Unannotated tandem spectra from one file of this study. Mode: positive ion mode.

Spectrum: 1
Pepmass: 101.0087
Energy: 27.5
productMz: [101.0087,83.0151,82.9986,79.0185,58.9616,56.9656]
int: [999,61,103,167,209,125]

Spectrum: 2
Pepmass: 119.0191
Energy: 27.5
productMz: [119.0190,101.0086,91.0546]
int: [999,172,246]

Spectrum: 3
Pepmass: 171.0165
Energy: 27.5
productMz: [96.4716,69.7305,59.3217]
int: [369,999,346]

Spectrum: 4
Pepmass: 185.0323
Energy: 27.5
productMz: [142.5502,74.9608,70.5619,58.5259,54.7494]
int: [731,714,999,608,674]

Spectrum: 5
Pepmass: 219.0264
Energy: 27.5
productMz: [219.0258,149.9834,122.9352,92.0718,84.0813]
int: [895,585,448,460,999]

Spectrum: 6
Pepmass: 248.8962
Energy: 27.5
productMz: [248.8961,206.8857,150.9193,94.9300]
int: [141,210,38,999]

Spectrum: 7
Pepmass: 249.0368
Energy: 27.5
productMz: [249.0362,206.8863,101.0086,94.9300]
int: [567,188,95,999]

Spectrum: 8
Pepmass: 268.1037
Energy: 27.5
productMz: [268.1038,136.0617]
int: [52,999]

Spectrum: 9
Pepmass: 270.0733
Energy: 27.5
productMz: [270.0732,243.7368,236.1018,211.0758,165.0905,165.0697,159.1170,137.0956,133.1010,121.1016,119.0857,109.1014,95.0857,93.0701,91.0547,82.0740,81.0704,79.0547,67.0549,55.0549]
int: [999,6,6,6,6,16,7,13,8,6,6,21,13,11,9,6,20,9,16,9]

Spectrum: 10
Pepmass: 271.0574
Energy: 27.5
productMz: [271.0572,98.2331,69.6693]
int: [999,13,26]

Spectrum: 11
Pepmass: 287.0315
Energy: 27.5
productMz: [287.0284,88.0724]
int: [999,86]

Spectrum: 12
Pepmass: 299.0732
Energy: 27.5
productMz: [299.0733,287.0605,173.0285]
int: [999,5,5]

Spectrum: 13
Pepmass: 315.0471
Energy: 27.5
productMz: [315.0468,176.8116,142.2865,130.9410,69.7571,55.1526]
int: [999,79,78,79,270,74]

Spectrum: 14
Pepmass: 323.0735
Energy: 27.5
productMz: [323.0739,248.8959,144.0428,54.0357]
int: [999,128,79,62]

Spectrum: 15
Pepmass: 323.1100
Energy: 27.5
productMz: [323.1098,291.1010,244.2306,194.9594,185.0429,127.0752,123.0554,84.0811,70.0658]
int: [999,12,10,10,14,15,33,14,12]

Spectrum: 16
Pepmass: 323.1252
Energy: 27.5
productMz: [281.7562,277.0079,233.0111,223.2222,198.9892,191.0226,173.0117,159.1163,149.0966,147.1164,133.1015,119.0855,116.9861,109.1014,107.0857,105.0701,98.9755,95.0855,93.0701,91.0547,81.0702,79.0548,67.9242,67.0548,58.0659,56.9654,55.0550]
int: [334,670,346,275,486,999,431,347,281,460,346,453,348,362,492,491,628,390,516,371,484,369,284,398,496,560,348]

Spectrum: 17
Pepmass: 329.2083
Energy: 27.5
productMz: [329.2081,176.9889,174.9914,116.9947,98.9845,88.0761]
int: [999,19,32,17,506,14]

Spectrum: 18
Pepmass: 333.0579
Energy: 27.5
productMz: [333.0578,198.3025,195.5970,138.9194,98.2274,92.7408,77.1856,69.2441,69.2410,66.8092]
int: [999,78,59,68,153,68,73,91,367,72]

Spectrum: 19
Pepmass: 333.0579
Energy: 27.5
productMz: [333.0573,281.2015,102.0605,98.9755,70.0459]
int: [999,45,43,61,107]

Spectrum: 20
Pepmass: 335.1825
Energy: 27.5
productMz: [335.1824,317.8525,270.7483,242.2482,139.0365,121.1019,88.0761,58.0658]
int: [999,5,5,8,19,5,10,5]

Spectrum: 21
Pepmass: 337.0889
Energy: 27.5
productMz: [337.0876,263.7346,198.2058,191.1551,189.9036]
int: [999,38,32,34,34]

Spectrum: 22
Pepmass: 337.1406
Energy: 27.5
productMz: [337.1405,70.0458,70.0424]
int: [999,6,9]

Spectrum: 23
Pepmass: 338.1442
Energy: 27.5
productMz: [62.0608]
int: [999]

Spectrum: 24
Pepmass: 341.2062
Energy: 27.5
productMz: [341.2058,205.0498,178.1346,58.0659,57.0706]
int: [999,16,5,7,5]

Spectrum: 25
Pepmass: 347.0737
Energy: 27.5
productMz: [347.0724,257.0598,248.8963,248.0536,212.0410,185.0410,176.0342,129.1022,98.9758,85.0291,84.0810,71.0695,70.0659,69.0341,64.8844]
int: [999,121,61,63,69,156,67,63,90,84,49,54,170,82,53]

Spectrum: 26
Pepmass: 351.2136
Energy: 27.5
productMz: [351.2136,333.2044,146.8223,80.9433,70.0618]
int: [999,9,6,6,13]

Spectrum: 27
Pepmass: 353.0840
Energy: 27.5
productMz: [353.0838,208.9722,191.9468,128.0231]
int: [999,270,24,26]

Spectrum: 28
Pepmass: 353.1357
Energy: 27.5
productMz: [353.1352,335.1241,95.0858]
int: [999,17,6]

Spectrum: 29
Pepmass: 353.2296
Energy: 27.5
productMz: [353.2292,335.2138]
int: [999,5]

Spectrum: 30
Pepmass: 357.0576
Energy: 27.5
productMz: [357.0565,337.2438,327.9240,308.7700,128.9763,109.0484,102.8993,84.0811,72.0815,70.0656,69.0342,62.0607]
int: [999,24,25,27,26,22,25,48,26,30,32,85]

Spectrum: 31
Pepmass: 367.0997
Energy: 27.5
productMz: [367.1010,179.9220,90.0554,74.0606,71.0433]
int: [999,79,83,93,73]

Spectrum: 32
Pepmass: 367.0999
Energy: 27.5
productMz: [367.0996,292.1180,218.0890,205.0471,189.0516,187.0370,185.0412,178.0845,177.7924,147.0444,137.0589,134.0594,120.0808,115.0391,110.0715,109.0285,108.0443,85.0290,72.0816,70.0658,56.9657]
int: [999,10,7,10,6,14,5,5,5,7,6,9,6,9,14,5,6,5,9,7,8]

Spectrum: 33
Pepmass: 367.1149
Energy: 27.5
productMz: [367.1148,275.2015,105.0706,81.0705]
int: [999,6,5,6]

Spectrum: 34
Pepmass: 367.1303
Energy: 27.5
productMz: [176.0338,118.0051,92.9452]
int: [999,929,981]

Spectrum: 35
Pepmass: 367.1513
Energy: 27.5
productMz: [367.1512,335.0902,275.1992]
int: [999,7,7]

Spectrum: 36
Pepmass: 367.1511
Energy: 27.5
productMz: [367.1511,349.1396,266.0334]
int: [999,33,5]

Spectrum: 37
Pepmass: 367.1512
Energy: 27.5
productMz: [367.1512,60.9230]
int: [999,5]

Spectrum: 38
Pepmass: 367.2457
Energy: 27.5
productMz: [367.2453,263.8476,109.1017,107.0851,95.0860,93.0703,91.0547,81.0705,72.0418,69.0703,67.0550,62.0163,55.0549]
int: [999,6,8,8,10,10,9,15,6,8,13,5,7]

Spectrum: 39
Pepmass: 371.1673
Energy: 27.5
productMz: [371.1678,365.2384,339.1211,338.0964,327.2178,249.0915,214.2574,209.1539,191.1425,187.0762,167.0705,149.1344,149.0963,149.0603,147.0648,137.0596,129.0539,124.0391,119.0848,116.9860,107.0497,105.0707,103.0544,101.0596,93.0701,69.0343,55.0547]
int: [999,6,7,5,6,6,7,9,7,5,11,5,16,6,8,12,7,9,5,5,5,9,6,6,6,6,7]

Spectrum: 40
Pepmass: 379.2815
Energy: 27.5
productMz: [379.2817,180.9580,126.1696]
int: [999,54,47]

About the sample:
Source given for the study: Clematis chinensis
MS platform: Q Exactive
Study: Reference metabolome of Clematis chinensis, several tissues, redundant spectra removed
